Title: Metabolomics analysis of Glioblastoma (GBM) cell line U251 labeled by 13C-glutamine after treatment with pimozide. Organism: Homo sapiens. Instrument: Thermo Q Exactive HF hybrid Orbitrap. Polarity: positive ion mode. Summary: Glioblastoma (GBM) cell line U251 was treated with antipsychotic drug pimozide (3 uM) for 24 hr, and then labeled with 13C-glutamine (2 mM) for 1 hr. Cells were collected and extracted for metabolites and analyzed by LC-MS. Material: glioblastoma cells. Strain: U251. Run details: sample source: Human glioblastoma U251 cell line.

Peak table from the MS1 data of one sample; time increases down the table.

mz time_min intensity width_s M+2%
147.116 14.68 1.7e5 9 -
230.117 14.68 1.6e5 5 -
251.125 14.68 2.3e5 10 -
246.169 14.68 7.5e5 9 -
211.132 14.69 8.2e5 9 -
69.045 14.69 3.3e5 29 -
229.143 14.69 3.4e5 9 -
276.143 14.69 1.4e5 5 -
313.161 14.70 2.2e5 6 -
193.122 14.70 1.4e5 10 -
249.144 14.72 2.7e5 9 -
263.125 14.72 1.3e5 4 -
271.115 14.74 5.3e5 7 -
266.159 14.74 1.5e5 6 -
416.266 14.76 1.3e5 5 -
221.138 14.80 4.3e5 5 -
238.164 14.80 3.3e5 5 -
202.143 14.80 4.0e5 4 -
224.126 14.80 6.7e5 4 -
272.149 14.80 6.0e5 6 -
184.133 14.80 5.6e5 3 -
357.235 14.80 5.3e5 3 -
166.086 14.81 2.5e5 10 -
186.149 14.81 1.3e5 5 -
74.096 14.81 3.1e5 37 -
243.120 14.81 1.3e5 6 -
69.045 14.81 3.1e5 5 -
174.074 14.84 1.7e5 4 -
123.117 14.85 1.3e5 15 -
245.138 14.88 1.9e5 4 -
285.130 14.89 5.1e5 4 -
139.075 14.89 2.9e5 8 -
262.164 14.89 2.4e5 5 -
216.122 14.89 1.4e5 8 -
218.138 14.89 3.1e5 6 -
199.096 14.90 2.2e5 8 -
575.285 14.93 4.0e5 3 9
592.310 14.93 1.4e5 3 -
80.948 14.94 2.6e5 4 -
223.094 14.96 2.2e5 9 -
329.156 15.00 4.8e5 10 -
286.164 15.00 3.0e5 7 -
324.201 15.00 1.9e5 4 -
125.096 15.01 2.1e5 13 -
379.248 15.02 7.7e5 3 -
167.106 15.03 4.2e5 15 -
80.948 15.03 2.7e5 149 -
69.045 15.03 3.3e5 15 -
269.137 15.05 4.2e5 6 -
232.154 15.08 1.3e5 10 -
146.060 15.10 1.4e5 4 -
311.146 15.12 1.6e5 55 -
223.130 15.12 2.2e5 5 -
142.122 15.13 1.3e5 8 -
227.127 15.15 2.9e5 6 -
185.115 15.19 6.5e5 5 -
355.062 15.19 3.7e5 12 -
107.070 15.19 6.0e5 5 -
69.045 15.19 3.2e5 4 -
89.059 15.19 2.6e5 3 -
275.168 15.21 3.3e5 4 -
89.059 15.21 2.7e5 3 -
279.120 15.22 3.8e5 5 -
288.180 15.22 2.4e5 7 -
313.161 15.22 3.1e5 5 -
401.261 15.24 4.5e5 2 -
261.073 15.28 1.8e5 6 -
294.022 15.29 4.7e5 4 -
272.040 15.30 7.4e5 4 -
714.888 15.32 1.5e5 4 -
779.876 15.32 2.1e5 3 -
242.138 15.32 1.8e5 12 -
857.762 15.32 1.7e5 3 -
340.195 15.32 1.3e5 6 -
345.151 15.32 4.6e5 7 -
779.512 15.32 3.8e5 4 -
779.785 15.32 2.9e5 4 -
779.421 15.32 2.9e5 5 -
714.721 15.32 2.2e5 5 -
857.161 15.32 2.0e5 2 -
857.462 15.32 3.1e5 4 -
779.694 15.32 3.0e5 3 -
857.362 15.32 3.0e5 4 -
714.638 15.32 2.3e5 3 -
779.604 15.33 3.9e5 4 -
347.193 15.33 2.8e5 3 -
857.563 15.33 2.6e5 4 -
779.330 15.33 2.5e5 4 -
257.042 15.33 1.7e5 4 -
241.068 15.33 1.0e6 4 2
325.211 15.33 3.7e5 3 -
219.086 15.33 1.8e5 4 -
714.554 15.33 1.9e5 3 -
714.805 15.33 1.9e5 4 -
857.262 15.33 2.3e5 4 -
266.123 15.34 1.3e5 5 -
248.112 15.34 2.0e5 5 -
243.087 15.34 3.5e5 3 -
265.069 15.34 2.4e5 3 -
219.137 15.35 3.0e5 4 -
244.154 15.38 6.0e5 12 -
256.154 15.40 2.1e5 6 -
540.303 15.41 4.8e5 2 -
423.274 15.43 2.2e5 3 -
304.175 15.43 1.7e5 7 -
775.420 15.55 1.9e5 2 -
775.491 15.55 1.3e5 7 -
445.287 15.55 1.3e5 2 -
195.099 15.57 4.9e5 4 -
775.276 15.57 1.3e5 4 -
101.059 15.59 9.3e5 8 -
252.180 15.59 5.8e5 7 -
775.347 15.59 1.7e5 5 -
257.136 15.60 3.0e5 8 -
246.170 15.60 1.1e6 8 -
251.125 15.60 6.9e5 9 -
229.143 15.60 3.7e5 9 -
280.151 15.60 3.4e5 2 -
258.169 15.60 3.3e5 3 -
359.167 15.60 1.5e5 7 -
260.185 15.60 1.4e5 10 -
193.122 15.60 1.6e5 9 -
381.235 15.64 2.3e5 2 -
341.242 15.64 2.1e5 2 -
262.164 15.64 3.6e5 6 -
267.120 15.64 2.7e5 7 -
272.148 15.65 1.4e5 5 -
228.122 15.68 1.9e5 6 -
256.154 15.69 4.2e5 4 -
181.086 15.69 2.7e5 4 -
211.096 15.69 2.8e5 7 -
271.153 15.69 1.3e5 12 -
246.133 15.70 1.0e6 5 -
239.127 15.70 4.2e5 5 -
229.107 15.70 4.2e5 5 -
109.065 15.70 1.9e5 7 -
169.086 15.70 4.0e5 10 -
269.136 15.71 2.8e5 8 -
403.193 15.71 1.6e5 23 -
343.172 15.71 1.5e5 11 -
255.120 15.72 2.7e5 3 -
288.180 15.72 2.1e5 8 -
216.159 15.72 1.9e5 3 -
329.156 15.75 4.9e5 5 -
130.159 15.75 8.7e5 20 -
243.170 15.76 1.3e5 6 -
267.157 15.78 2.1e5 6 -
171.101 15.78 1.5e5 6 -
250.165 15.80 3.8e5 7 -
224.185 15.81 1.9e5 3 -
207.159 15.81 4.1e5 3 -
237.148 15.83 4.0e5 4 -
419.189 15.83 1.6e5 5 -
255.159 15.84 1.9e5 7 -
325.161 15.85 2.5e5 8 -
264.144 15.85 2.0e5 7 -
320.206 15.85 1.7e5 7 -
253.141 15.88 3.1e5 6 -
213.148 15.88 2.1e5 5 -
332.170 15.88 1.6e5 4 -
237.110 15.89 1.4e5 11 -
227.127 15.90 6.2e5 4 -
249.109 15.90 2.0e5 6 -
258.169 15.91 2.0e5 5 -
210.089 15.93 1.3e5 19 -
202.143 15.94 1.8e5 15 -
299.146 15.95 2.9e5 3 -
309.130 15.96 1.4e5 5 -
170.154 15.98 2.7e5 2 -
152.143 15.98 1.7e5 2 -
244.154 15.98 6.1e5 6 -
99.080 15.98 1.9e5 5 -
276.180 15.99 2.0e5 9 -
239.127 15.99 7.4e5 4 -
326.253 15.99 6.2e5 8 -
310.230 15.99 2.0e5 7 -
211.133 16.00 2.9e5 7 -
135.080 16.00 1.3e5 4 -
232.154 16.01 5.3e5 3 -
254.135 16.02 1.7e5 3 -
309.226 16.03 1.1e6 8 -
294.190 16.04 1.6e5 3 -
299.146 16.05 5.3e5 3 -
277.164 16.05 1.9e5 2 -
259.154 16.05 1.8e5 3 -
231.133 16.05 3.7e5 3 -
233.078 16.09 4.4e5 3 -
211.096 16.09 1.8e5 4 -
149.059 16.09 2.7e5 3 -
331.208 16.10 1.3e5 9 -
240.069 16.10 1.3e5 3 -
144.138 16.10 1.5e5 5 -
311.232 16.12 1.6e5 2 -
179.106 16.14 2.6e5 9 -
332.205 16.14 1.3e5 17 -
191.143 16.16 1.4e5 3 -
288.035 16.17 9.0e5 3 9
310.017 16.17 6.9e5 3 9
236.164 16.17 3.9e5 4 -
197.117 16.17 9.5e5 4 -
